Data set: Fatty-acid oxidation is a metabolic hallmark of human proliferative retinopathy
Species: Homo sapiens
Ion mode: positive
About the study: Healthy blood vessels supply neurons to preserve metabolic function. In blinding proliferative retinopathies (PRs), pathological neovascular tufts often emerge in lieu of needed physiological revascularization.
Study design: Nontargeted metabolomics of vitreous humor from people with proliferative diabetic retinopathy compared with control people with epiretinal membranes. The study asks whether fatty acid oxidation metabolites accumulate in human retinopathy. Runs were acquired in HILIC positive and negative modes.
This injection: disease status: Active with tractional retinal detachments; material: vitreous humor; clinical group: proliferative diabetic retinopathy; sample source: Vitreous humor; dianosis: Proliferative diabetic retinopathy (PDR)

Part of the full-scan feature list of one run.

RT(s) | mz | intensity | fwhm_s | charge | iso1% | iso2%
451 | 437.142 | 1.5e5 | 3 | - | - | -
452 | 125.130 | 2.2e5 | 4 | - | - | -
452 | 456.272 | 2.1e5 | 4 | - | - | -
452 | 581.111 | 1.7e5 | 5 | - | - | -
452 | 561.249 | 4.0e5 | 3 | 1 | 29 | -
452 | 141.066 | 3.2e5 | 3 | - | - | -
452 | 521.213 | 2.0e5 | 7 | - | - | -
452 | 652.184 | 1.8e5 | 4 | - | - | -
452 | 129.102 | 1.7e5 | 4 | - | - | -
452 | 274.201 | 1.5e5 | 6 | - | - | -
452 | 79.125 | 1.4e5 | 5 | - | - | -
453 | 539.267 | 1.3e6 | 3 | 1 | 26 | -
453 | 385.199 | 2.6e5 | 4 | - | - | -
453 | 517.286 | 1.7e5 | 4 | - | - | -
453 | 562.343 | 1.5e5 | 3 | - | - | -
453 | 487.176 | 2.0e6 | 3 | 1 | 19 | 3
453 | 509.158 | 1.3e6 | 3 | 1 | 15 | 4
453 | 158.964 | 1.3e6 | 3 | - | - | -
453 | 306.075 | 1.1e6 | 6 | 1 | 8 | -
453 | 488.270 | 9.0e5 | 3 | 1 | 29 | -
453 | 443.212 | 7.2e5 | 3 | 1 | 18 | -
453 | 577.145 | 5.5e5 | 4 | 1 | 20 | -
453 | 151.084 | 3.6e5 | 4 | - | - | -
453 | 182.985 | 3.1e5 | 15 | - | - | -
453 | 380.207 | 2.3e5 | 3 | 1 | 25 | -
454 | 74.024 | 1.8e5 | 4 | - | - | -
454 | 158.027 | 2.1e6 | 5 | - | - | -
454 | 176.066 | 9.9e5 | 2 | 1 | 7 | -
454 | 148.097 | 7.0e5 | 5 | 1 | 9 | -
454 | 130.086 | 2.8e5 | 5 | - | - | -
454 | 192.061 | 2.7e5 | 5 | - | - | -
455 | 102.128 | 9.2e5 | 8 | 1 | 9 | -
455 | 328.035 | 1.6e5 | 4 | - | - | -
455 | 165.113 | 1.9e6 | 14 | 1 | 8 | -
455 | 114.066 | 1.9e6 | 31 | - | - | -
455 | 158.964 | 1.5e6 | 4 | - | - | -
455 | 132.102 | 7.3e5 | 26 | 1 | 6 | -
456 | 531.202 | 8.4e5 | 4 | 1 | 22 | 4
456 | 553.184 | 7.5e5 | 4 | 1 | 25 | -
456 | 136.048 | 5.3e5 | 5 | - | - | -
456 | 532.296 | 4.3e5 | 4 | 1 | 26 | -
456 | 487.238 | 3.0e5 | 4 | 1 | 19 | -
456 | 621.172 | 2.6e5 | 4 | 1 | 20 | -
456 | 346.222 | 1.9e5 | 4 | 1 | 19 | -
456 | 202.068 | 8.7e5 | 4 | 1 | 7 | -
456 | 250.178 | 3.2e5 | 8 | 1 | 16 | -
456 | 226.068 | 2.1e5 | 4 | - | - | -
457 | 171.149 | 1.7e6 | 16 | - | - | -
457 | 284.186 | 4.1e5 | 4 | 1 | 15 | -
457 | 583.293 | 3.2e5 | 3 | 1 | 29 | -
457 | 232.917 | 2.4e5 | 4 | - | - | -
457 | 164.930 | 8.8e5 | 4 | - | - | -
457 | 142.948 | 5.0e5 | 4 | - | - | -
457 | 332.243 | 2.3e5 | 4 | 1 | 20 | -
457 | 322.887 | 2.2e5 | 5 | - | - | -
457 | 254.899 | 2.1e5 | 4 | - | - | -
457 | 345.117 | 1.7e5 | 3 | - | - | -
458 | 553.246 | 9.0e5 | 3 | 1 | 26 | 4
458 | 344.207 | 2.7e5 | 4 | 1 | 17 | -
458 | 272.186 | 1.9e5 | 4 | - | - | -
458 | 597.210 | 1.6e5 | 3 | - | - | -
459 | 122.924 | 1.4e6 | 2 | - | - | -
459 | 242.925 | 6.8e5 | 3 | - | - | -
459 | 361.091 | 5.7e5 | 3 | 1 | 15 | -
459 | 525.194 | 5.2e5 | 3 | 1 | 24 | -
459 | 180.904 | 3.1e5 | 2 | - | - | -
459 | 134.117 | 2.1e5 | 4 | - | - | -
459 | 106.951 | 1.5e5 | 6 | - | - | -
459 | 174.938 | 1.4e5 | 3 | - | - | -
459 | 247.129 | 2.5e5 | 4 | 1 | 10 | -
459 | 152.022 | 2.3e5 | 14 | - | - | -
459 | 599.267 | 2.0e5 | 3 | 1 | 29 | -
459 | 591.202 | 1.9e5 | 3 | 1 | 30 | -
459 | 148.060 | 1.8e5 | 4 | - | - | -
459 | 193.998 | 1.6e5 | 5 | - | - | -
460 | 260.186 | 2.1e6 | 4 | 1 | 12 | -
460 | 258.899 | 6.5e5 | 11 | - | - | -
460 | 196.878 | 3.3e5 | 7 | - | - | -
460 | 629.158 | 2.4e5 | 3 | - | - | -
460 | 186.070 | 2.0e5 | 4 | - | - | -
460 | 607.176 | 6.0e5 | 3 | 1 | 24 | 12
460 | 298.141 | 3.6e5 | 3 | 1 | 16 | -
461 | 118.123 | 5.3e5 | 4 | 1 | 6 | -
461 | 645.132 | 5.3e5 | 3 | 1 | 24 | 23
461 | 190.912 | 1.4e6 | 4 | 1 | 2 | 14
461 | 442.796 | 5.2e5 | 4 | 1 | 7 | 37
461 | 174.896 | 4.7e5 | 5 | - | - | -
461 | 214.850 | 2.0e5 | 4 | - | - | -
461 | 510.783 | 1.5e5 | 6 | - | - | -
462 | 212.852 | 9.6e5 | 4 | - | - | -
462 | 458.770 | 7.7e5 | 3 | 1 | 5 | 42
462 | 542.731 | 7.0e5 | 3 | 1 | 6 | 44
462 | 526.757 | 4.7e5 | 4 | 1 | 6 | 40
462 | 358.835 | 3.9e5 | 4 | - | - | -
462 | 374.808 | 3.1e5 | 3 | - | - | -
462 | 123.928 | 2.8e5 | 4 | - | - | -
462 | 279.939 | 2.3e5 | 4 | - | - | -
462 | 294.843 | 1.9e5 | 4 | - | - | -
462 | 122.926 | 1.9e5 | 3 | - | - | -
462 | 210.882 | 1.8e5 | 3 | - | - | -
462 | 426.822 | 1.8e5 | 7 | - | - | -
463 | 643.294 | 5.0e5 | 4 | 1 | 27 | -
463 | 622.364 | 3.6e5 | 5 | 1 | 30 | -
463 | 363.900 | 2.3e5 | 4 | - | - | -
463 | 689.158 | 2.0e5 | 4 | 1 | 25 | 22
463 | 120.065 | 1.5e6 | 7 | 1 | 4 | -
463 | 613.247 | 1.0e6 | 4 | 1 | 27 | 5
463 | 364.061 | 5.7e5 | 4 | 2 | 30 | -
463 | 179.982 | 5.5e5 | 4 | - | - | -
463 | 104.071 | 3.6e5 | 5 | - | - | -
463 | 265.923 | 2.9e5 | 4 | - | - | -
463 | 349.884 | 2.8e5 | 4 | - | - | -
463 | 651.202 | 2.6e5 | 3 | 1 | 27 | -
463 | 365.059 | 1.6e5 | 3 | 2 | 30 | -
464 | 592.317 | 1.0e6 | 4 | 1 | 25 | 6
464 | 74.060 | 6.7e5 | 8 | - | - | -
464 | 102.055 | 3.8e5 | 6 | - | - | -
464 | 167.074 | 3.4e5 | 4 | - | - | -
464 | 180.003 | 3.1e5 | 7 | - | - | -
464 | 333.910 | 1.9e5 | 5 | - | - | -
464 | 106.050 | 1.6e6 | 5 | 1 | 3 | 2
464 | 562.327 | 7.0e5 | 4 | 1 | 28 | 6
464 | 165.988 | 5.3e5 | 5 | - | - | -
464 | 524.371 | 2.7e5 | 4 | 1 | 28 | -
464 | 88.039 | 2.4e5 | 5 | - | - | -
464 | 212.842 | 1.4e5 | 5 | - | - | -
465 | 332.207 | 1.4e5 | 4 | - | - | -
465 | 130.086 | 9.0e5 | 5 | 1 | 6 | -
465 | 180.088 | 4.9e5 | 4 | 1 | 7 | -
465 | 162.112 | 2.3e5 | 4 | 1 | 7 | -
466 | 88.112 | 1.6e5 | 5 | - | - | -
466 | 280.154 | 9.9e5 | 3 | 1 | 15 | -
466 | 266.139 | 4.3e5 | 4 | 1 | 14 | -
466 | 140.071 | 3.2e5 | 4 | - | - | -
466 | 272.186 | 2.2e5 | 4 | - | - | -
467 | 560.311 | 3.4e5 | 4 | 1 | 27 | -
467 | 340.175 | 2.2e5 | 4 | 1 | 16 | -
467 | 522.356 | 1.7e5 | 5 | 1 | 26 | -
467 | 657.273 | 1.7e5 | 4 | 1 | 30 | -
468 | 636.344 | 5.1e5 | 5 | 1 | 29 | -
468 | 115.087 | 3.3e5 | 4 | - | - | -
468 | 171.149 | 1.7e6 | 26 | - | - | -
468 | 296.149 | 4.5e5 | 4 | 1 | 15 | -
468 | 266.152 | 2.9e5 | 14 | - | - | -
468 | 304.102 | 2.8e5 | 3 | 1 | 12 | -
468 | 150.077 | 2.4e5 | 4 | - | - | -
468 | 666.391 | 1.7e5 | 4 | 1 | 27 | -
468 | 208.133 | 1.6e5 | 4 | - | - | -
468 | 188.068 | 1.6e5 | 4 | - | - | -
469 | 150.112 | 5.4e5 | 5 | 1 | 6 | -
469 | 254.161 | 2.6e5 | 4 | 1 | 11 | -
469 | 172.094 | 1.5e5 | 4 | - | - | -
469 | 246.074 | 1.5e5 | 4 | - | - | -
469 | 217.107 | 6.2e5 | 4 | - | - | -
469 | 292.158 | 3.7e5 | 4 | 1 | 14 | -
469 | 130.159 | 3.0e5 | 116 | - | - | -
469 | 333.699 | 2.5e5 | 4 | 2 | 25 | -
470 | 182.081 | 5.9e5 | 4 | 1 | 8 | -
470 | 104.107 | 3.8e5 | 6 | - | - | -
470 | 123.055 | 3.4e5 | 5 | - | - | -
470 | 255.097 | 2.8e5 | 4 | 1 | 10 | -
470 | 534.296 | 1.9e6 | 4 | 1 | 24 | 6
470 | 332.243 | 4.6e5 | 4 | 1 | 19 | -
470 | 301.942 | 3.9e5 | 5 | 1 | 7 | 12
470 | 317.916 | 2.1e5 | 4 | - | - | -
470 | 258.170 | 2.0e5 | 6 | 1 | 17 | -
470 | 602.283 | 1.7e5 | 4 | 1 | 29 | -
471 | 285.968 | 3.8e5 | 6 | 1 | 9 | 6
471 | 360.958 | 2.3e5 | 4 | - | - | -
471 | 341.171 | 1.6e5 | 4 | - | - | -
471 | 496.340 | 1.7e6 | 4 | 1 | 22 | 4
471 | 149.993 | 1.3e6 | 5 | 1 | 3 | 6
471 | 329.010 | 9.5e5 | 4 | 1 | 7 | 7
471 | 344.984 | 7.6e5 | 4 | 1 | 8 | 14
471 | 518.322 | 6.4e5 | 4 | 1 | 26 | -
471 | 261.022 | 2.2e5 | 4 | - | - | -
471 | 388.026 | 1.8e5 | 4 | - | - | -
471 | 586.309 | 1.7e5 | 4 | 1 | 25 | -
471 | 585.215 | 1.5e5 | 4 | 1 | 37 | -
471 | 86.060 | 1.4e5 | 5 | - | - | -
472 | 134.019 | 1.6e6 | 5 | 1 | 3 | -
472 | 564.286 | 8.9e5 | 5 | 1 | 21 | 5
472 | 356.078 | 3.4e5 | 4 | 1 | 12 | -
472 | 276.996 | 2.2e5 | 4 | - | - | -
472 | 313.036 | 5.8e5 | 4 | 1 | 8 | -
472 | 330.191 | 5.8e5 | 4 | 1 | 15 | -
472 | 372.052 | 3.1e5 | 4 | - | - | -
472 | 599.195 | 2.7e5 | 5 | 1 | 26 | -
472 | 245.049 | 2.1e5 | 4 | - | - | -
473 | 578.265 | 8.9e5 | 5 | 1 | 28 | 5
473 | 583.221 | 2.1e5 | 5 | 1 | 25 | -
474 | 318.191 | 2.0e6 | 4 | 1 | 15 | -
474 | 304.212 | 1.4e6 | 4 | 1 | 13 | -
474 | 269.994 | 2.7e5 | 6 | - | - | -
474 | 245.053 | 6.3e5 | 5 | 1 | 7 | 7
474 | 128.107 | 1.5e5 | 33 | - | - | -
475 | 342.168 | 1.5e5 | 4 | - | - | -
475 | 180.904 | 1.5e5 | 14 | - | - | -
475 | 84.911 | 7.5e5 | 5 | - | - | -
475 | 242.925 | 3.0e5 | 5 | - | - | -
475 | 86.909 | 2.9e5 | 5 | - | - | -
475 | 235.119 | 1.6e5 | 4 | - | - | -
476 | 226.951 | 3.0e5 | 5 | - | - | -
476 | 355.712 | 1.9e5 | 4 | 2 | 29 | -
476 | 164.930 | 1.9e5 | 11 | - | - | -
476 | 90.977 | 1.7e5 | 10 | - | - | -
476 | 364.225 | 1.7e5 | 5 | 2 | 36 | -
476 | 142.948 | 1.5e5 | 13 | - | - | -
477 | 144.982 | 8.8e5 | 34 | - | - | -
477 | 132.065 | 1.1e6 | 5 | 1 | 5 | -
477 | 100.076 | 7.9e5 | 14 | 1 | 6 | -
477 | 255.978 | 2.0e5 | 6 | - | - | -
477 | 271.952 | 1.6e5 | 6 | - | - | -
478 | 135.977 | 5.1e5 | 4 | - | - | -
478 | 151.951 | 5.0e5 | 4 | - | - | -
478 | 300.978 | 2.4e5 | 4 | - | - | -
478 | 120.003 | 8.9e5 | 5 | - | - | -
478 | 76.039 | 8.6e5 | 5 | - | - | -
478 | 148.097 | 4.7e5 | 4 | 1 | 6 | -
478 | 285.005 | 3.4e5 | 3 | - | - | -
478 | 314.031 | 2.1e5 | 3 | - | - | -
479 | 244.154 | 6.5e5 | 2 | - | - | -
479 | 671.211 | 4.0e5 | 5 | 1 | 24 | 8
479 | 250.994 | 2.5e5 | 4 | - | - | -
479 | 687.185 | 1.6e5 | 5 | - | - | -
479 | 197.064 | 1.1e6 | 4 | 1 | 5 | -
479 | 627.247 | 5.3e5 | 6 | 1 | 24 | 29
479 | 219.046 | 3.9e5 | 4 | 1 | 8 | -
479 | 643.221 | 3.5e5 | 5 | 1 | 26 | -
479 | 235.020 | 3.4e5 | 4 | - | - | -
479 | 613.268 | 2.0e5 | 5 | 1 | 35 | -
479 | 649.229 | 1.9e5 | 7 | 1 | 30 | -
479 | 371.215 | 1.6e5 | 5 | 2 | 32 | -
480 | 116.107 | 1.2e6 | 4 | 1 | 5 | -
480 | 90.091 | 7.0e5 | 4 | - | - | -
480 | 208.972 | 5.2e5 | 4 | 1 | 5 | 14
480 | 316.175 | 4.8e5 | 8 | - | - | -
480 | 160.108 | 1.7e5 | 4 | - | - | -
480 | 192.999 | 7.5e5 | 5 | 1 | 5 | 6
480 | 137.071 | 1.5e5 | 4 | - | - | -
481 | 244.154 | 2.0e6 | 3 | 1 | 11 | -
481 | 155.081 | 1.2e6 | 4 | 1 | 7 | -
481 | 177.025 | 8.3e5 | 5 | 1 | 5 | -
481 | 196.048 | 1.8e5 | 3 | - | - | -
481 | 133.061 | 1.6e6 | 6 | 1 | 4 | -
481 | 146.081 | 8.0e5 | 4 | - | - | -
481 | 87.055 | 2.8e5 | 7 | - | - | -
482 | 131.118 | 2.1e6 | 2 | 1 | 7 | -
482 | 141.000 | 7.7e5 | 47 | - | - | -
482 | 217.107 | 6.1e5 | 10 | - | - | -
482 | 158.092 | 4.0e5 | 4 | - | - | -
482 | 151.048 | 1.5e6 | 2 | - | - | -
482 | 513.127 | 8.3e5 | 3 | 1 | 14 | -
482 | 345.076 | 3.7e5 | 3 | - | - | -
482 | 529.101 | 3.1e5 | 3 | 1 | 16 | -
482 | 440.138 | 2.7e5 | 16 | - | - | -
482 | 681.177 | 2.5e5 | 4 | 1 | 25 | -
482 | 361.049 | 2.2e5 | 3 | - | - | -
482 | 427.079 | 2.2e5 | 3 | - | - | -
483 | 167.022 | 1.6e6 | 2 | - | - | -
483 | 114.091 | 1.6e6 | 6 | 1 | 7 | -
483 | 222.988 | 1.0e6 | 10 | 1 | 8 | -
483 | 106.086 | 6.6e5 | 2 | - | - | -
483 | 155.043 | 4.3e5 | 8 | - | - | -
484 | 134.117 | 1.5e6 | 4 | 1 | 5 | -
484 | 375.065 | 1.2e6 | 7 | 1 | 12 | 10
484 | 200.128 | 5.5e5 | 4 | 1 | 10 | -
484 | 559.090 | 3.4e5 | 5 | - | - | -
484 | 391.039 | 3.3e5 | 7 | - | - | -
485 | 543.116 | 1.6e6 | 7 | 1 | 18 | -
485 | 168.006 | 7.1e5 | 5 | - | - | -
485 | 241.116 | 3.6e5 | 4 | - | - | -
485 | 257.090 | 2.6e5 | 4 | - | - | -
485 | 727.141 | 2.3e5 | 5 | - | - | -
485 | 219.134 | 1.6e5 | 4 | - | - | -
485 | 304.175 | 2.3e6 | 4 | 1 | 14 | -
485 | 186.035 | 1.3e6 | 5 | 1 | 8 | 7
485 | 711.167 | 6.8e5 | 6 | 1 | 28 | 10
485 | 170.055 | 5.1e5 | 4 | - | - | -
485 | 337.109 | 3.0e5 | 6 | 1 | 15 | -
485 | 102.055 | 2.6e5 | 4 | - | - | -
485 | 314.160 | 1.9e5 | 4 | - | - | -
485 | 671.273 | 1.5e5 | 5 | - | - | -
486 | 101.071 | 2.1e6 | 5 | 1 | 4 | -
486 | 231.145 | 1.2e6 | 4 | 1 | 12 | -
486 | 695.193 | 1.1e6 | 7 | 1 | 31 | 7
486 | 171.076 | 6.7e5 | 4 | 1 | 14 | -
486 | 193.058 | 3.1e5 | 5 | - | - | -
486 | 124.037 | 2.3e5 | 5 | - | - | -
486 | 147.279 | 2.1e5 | 5 | - | - | -
486 | 169.308 | 1.6e5 | 5 | - | - | -
486 | 129.066 | 1.6e5 | 6 | - | - | -
486 | 666.318 | 7.4e5 | 6 | 1 | 32 | 12
486 | 256.118 | 1.6e5 | 4 | - | - | -
486 | 224.986 | 1.6e5 | 8 | - | - | -
487 | 83.060 | 7.9e5 | 75 | - | - | -
487 | 128.071 | 5.0e5 | 2 | - | - | -
487 | 360.094 | 3.5e5 | 7 | - | - | -
487 | 479.050 | 2.7e5 | 6 | - | - | -
487 | 310.999 | 2.6e5 | 9 | - | - | -
487 | 166.086 | 1.8e5 | 12 | - | - | -
487 | 652.338 | 6.5e5 | 5 | 1 | 32 | 7
487 | 186.112 | 5.6e5 | 5 | 1 | 11 | -
488 | 116.071 | 2.2e6 | 2 | - | - | -
488 | 128.071 | 6.9e5 | 3 | - | - | -
488 | 424.164 | 3.7e5 | 8 | - | - | -
488 | 611.168 | 1.7e5 | 7 | - | - | -
488 | 218.125 | 1.6e5 | 3 | - | - | -
488 | 217.107 | 5.9e5 | 4 | - | - | -
488 | 223.577 | 2.8e5 | 4 | 2 | 32 | -
488 | 790.229 | 2.2e5 | 4 | - | - | -
488 | 172.133 | 1.7e5 | 5 | - | - | -
489 | 70.065 | 1.7e6 | 2 | - | - | -
489 | 201.595 | 8.5e5 | 5 | - | - | -
489 | 126.091 | 1.9e5 | 4 | - | - | -
489 | 76.076 | 1.9e6 | 2 | - | - | -
489 | 160.034 | 4.3e5 | 2 | - | - | -
489 | 427.079 | 2.0e5 | 4 | - | - | -
490 | 402.182 | 2.2e6 | 12 | 1 | 20 | 3
490 | 144.982 | 8.7e5 | 17 | - | - | -
490 | 496.137 | 3.6e5 | 3 | 1 | 18 | -
490 | 600.196 | 3.3e5 | 7 | 1 | 28 | -
490 | 622.178 | 2.4e5 | 6 | 1 | 33 | -
490 | 482.149 | 4.9e5 | 7 | 1 | 29 | 9
490 | 254.136 | 3.8e5 | 4 | 1 | 13 | -
490 | 122.063 | 3.4e5 | 4 | - | - | -
490 | 173.081 | 2.1e5 | 6 | - | - | -
490 | 466.175 | 1.9e5 | 7 | 1 | 30 | -
490 | 202.096 | 1.8e5 | 6 | - | - | -
490 | 396.073 | 1.7e5 | 5 | - | - | -
491 | 328.085 | 4.2e5 | 4 | 1 | 13 | -
491 | 270.110 | 2.0e5 | 3 | - | - | -
491 | 148.097 | 1.7e5 | 4 | - | - | -
491 | 176.008 | 4.3e5 | 4 | - | - | -
491 | 465.131 | 2.6e5 | 3 | - | - | -
492 | 297.080 | 5.8e5 | 3 | 1 | 14 | -
492 | 138.052 | 3.2e5 | 3 | - | - | -
492 | 434.125 | 2.4e5 | 3 | - | - | -
492 | 365.067 | 2.2e5 | 4 | - | - | -
492 | 191.102 | 1.6e5 | 4 | - | - | -
493 | 142.948 | 1.8e5 | 12 | - | - | -
493 | 296.009 | 2.0e5 | 5 | - | - | -
493 | 152.141 | 1.8e5 | 4 | - | - | -
493 | 98.058 | 1.6e5 | 5 | - | - | -
494 | 77.073 | 3.2e5 | 4 | - | - | -
495 | 239.111 | 3.2e5 | 4 | - | - | -
495 | 143.118 | 2.7e5 | 5 | - | - | -
495 | 217.129 | 9.7e5 | 4 | 1 | 8 | -
496 | 302.160 | 1.2e6 | 4 | 1 | 13 | -
496 | 268.052 | 7.2e5 | 5 | 1 | 9 | 4
496 | 166.084 | 1.5e5 | 4 | - | - | -
497 | 225.121 | 4.1e5 | 4 | 1 | 8 | -
497 | 252.078 | 3.8e5 | 5 | 1 | 10 | -
497 | 164.930 | 2.5e5 | 10 | - | - | -
497 | 230.096 | 8.2e5 | 4 | 1 | 9 | 5
497 | 217.107 | 5.8e5 | 4 | - | - | -
497 | 158.964 | 1.7e5 | 8 | - | - | -
498 | 191.066 | 1.8e5 | 7 | - | - | -
498 | 132.077 | 5.2e5 | 2 | - | - | -
498 | 226.951 | 4.2e5 | 7 | - | - | -
498 | 90.977 | 2.1e5 | 8 | - | - | -
498 | 242.926 | 1.4e5 | 7 | - | - | -
499 | 141.000 | 7.5e5 | 9 | - | - | -
499 | 217.107 | 6.6e5 | 14 | 1 | 13 | -
499 | 136.048 | 8.3e5 | 2 | - | - | -
499 | 184.986 | 8.1e5 | 6 | - | - | -
499 | 154.059 | 7.5e5 | 2 | - | - | -
499 | 250.178 | 1.7e5 | 8 | 1 | 12 | -
499 | 146.117 | 1.5e5 | 5 | - | - | -
500 | 171.149 | 1.7e6 | 12 | - | - | -
500 | 118.065 | 7.2e5 | 46 | 1 | 10 | -
500 | 130.086 | 2.6e5 | 5 | - | - | -
501 | 104.107 | 1.9e6 | 2 | - | - | -
501 | 114.066 | 1.1e6 | 6 | - | - | -
501 | 280.606 | 2.1e5 | 9 | 2 | 33 | -
501 | 202.118 | 2.1e6 | 17 | - | - | -
501 | 184.985 | 9.8e5 | 2 | - | - | -
501 | 141.000 | 8.2e5 | 10 | - | - | -
501 | 248.164 | 3.9e5 | 12 | 1 | 17 | -
502 | 137.071 | 1.8e6 | 4 | 1 | 9 | -
502 | 176.041 | 1.5e6 | 5 | 1 | 6 | -
502 | 152.022 | 9.8e5 | 7 | 1 | 7 | 9
502 | 276.180 | 9.2e5 | 4 | 1 | 12 | -
502 | 172.031 | 5.7e5 | 7 | - | - | -
502 | 307.110 | 1.2e6 | 4 | 1 | 10 | -
502 | 438.179 | 3.5e5 | 4 | 1 | 21 | -
502 | 329.092 | 2.7e5 | 4 | - | - | -
503 | 133.074 | 1.8e6 | 4 | 1 | 5 | -
503 | 263.146 | 1.8e6 | 4 | 1 | 8 | -
503 | 192.014 | 2.8e5 | 4 | - | - | -
503 | 155.056 | 2.7e5 | 4 | - | - | -
503 | 177.075 | 1.7e5 | 4 | - | - | -
503 | 114.066 | 1.9e6 | 5 | 1 | 5 | -
503 | 416.197 | 5.9e5 | 4 | 1 | 13 | -
503 | 137.045 | 1.8e5 | 4 | - | - | -
503 | 203.122 | 1.7e5 | 17 | - | - | -
503 | 87.055 | 1.5e5 | 4 | - | - | -
504 | 351.136 | 2.9e5 | 3 | 1 | 7 | -
504 | 230.139 | 2.7e5 | 4 | - | - | -
504 | 212.101 | 2.2e5 | 5 | - | - | -
